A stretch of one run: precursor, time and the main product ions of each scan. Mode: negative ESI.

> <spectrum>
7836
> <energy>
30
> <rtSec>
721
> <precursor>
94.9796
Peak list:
moz = 94.9795 ab = 36
moz = 76.9689 ab = 100

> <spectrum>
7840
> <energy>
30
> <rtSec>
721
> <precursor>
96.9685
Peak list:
moz = 96.9686 ab = 24
moz = 78.9580 ab = 100

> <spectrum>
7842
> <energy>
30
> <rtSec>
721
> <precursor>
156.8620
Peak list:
moz = 59.0127 ab = 100

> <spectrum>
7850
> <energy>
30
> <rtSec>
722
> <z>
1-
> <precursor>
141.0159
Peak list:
moz = 131.1600 ab = 4
moz = 121.1115 ab = 4
moz = 119.9902 ab = 4
moz = 108.1327 ab = 4
moz = 84.1032 ab = 4
moz = 84.0478 ab = 3
moz = 68.9871 ab = 4
moz = 59.0128 ab = 100

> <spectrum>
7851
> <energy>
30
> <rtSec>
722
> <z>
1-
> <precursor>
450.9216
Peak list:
moz = 390.8390 ab = 4
moz = 370.8682 ab = 2
moz = 370.8436 ab = 2
moz = 352.8304 ab = 3
moz = 310.8729 ab = 6
moz = 292.9164 ab = 2
moz = 292.8623 ab = 9
moz = 274.9063 ab = 4
moz = 254.9065 ab = 30
moz = 194.9393 ab = 19
moz = 172.9572 ab = 9
moz = 156.9901 ab = 99
moz = 59.0127 ab = 100

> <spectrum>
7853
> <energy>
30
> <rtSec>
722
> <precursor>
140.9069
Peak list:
moz = 109.4484 ab = 3
moz = 105.9186 ab = 3
moz = 80.7705 ab = 3
moz = 80.3456 ab = 3
moz = 79.1721 ab = 3
moz = 75.4146 ab = 3
moz = 65.3971 ab = 2
moz = 59.0427 ab = 3
moz = 59.0127 ab = 100

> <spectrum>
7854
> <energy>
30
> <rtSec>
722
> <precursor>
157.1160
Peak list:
moz = 59.0127 ab = 100

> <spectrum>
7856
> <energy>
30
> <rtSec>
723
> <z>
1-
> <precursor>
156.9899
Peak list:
moz = 59.0127 ab = 100

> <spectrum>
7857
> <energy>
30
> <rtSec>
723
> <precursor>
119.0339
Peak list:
moz = 114.1998 ab = 61
moz = 107.5244 ab = 58
moz = 97.6435 ab = 54
moz = 95.3315 ab = 52
moz = 86.2905 ab = 50
moz = 80.5535 ab = 55
moz = 78.8144 ab = 55
moz = 73.0955 ab = 53
moz = 67.5161 ab = 52
moz = 60.8255 ab = 53
moz = 59.1833 ab = 53
moz = 59.0127 ab = 100

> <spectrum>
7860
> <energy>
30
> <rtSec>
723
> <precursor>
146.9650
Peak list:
moz = 146.9651 ab = 3
moz = 74.8764 ab = 2
moz = 61.9872 ab = 100

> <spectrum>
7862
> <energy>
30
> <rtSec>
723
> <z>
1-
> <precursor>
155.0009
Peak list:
moz = 59.0127 ab = 100
moz = 58.9834 ab = 2

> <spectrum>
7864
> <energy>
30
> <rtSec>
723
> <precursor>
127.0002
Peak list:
moz = 108.0845 ab = 9
moz = 59.0127 ab = 100

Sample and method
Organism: Mus musculus
MS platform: Thermo Q Exactive HF-X Orbitrap
Preparation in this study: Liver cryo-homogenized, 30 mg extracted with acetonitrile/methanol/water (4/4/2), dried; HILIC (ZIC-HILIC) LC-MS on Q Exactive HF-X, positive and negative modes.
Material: Liver
Treatment: fed (control)
Genotype: wild type
Extract: acetonitrile/methanol/water 4/4/2
Method: HILIC negative mode
Study: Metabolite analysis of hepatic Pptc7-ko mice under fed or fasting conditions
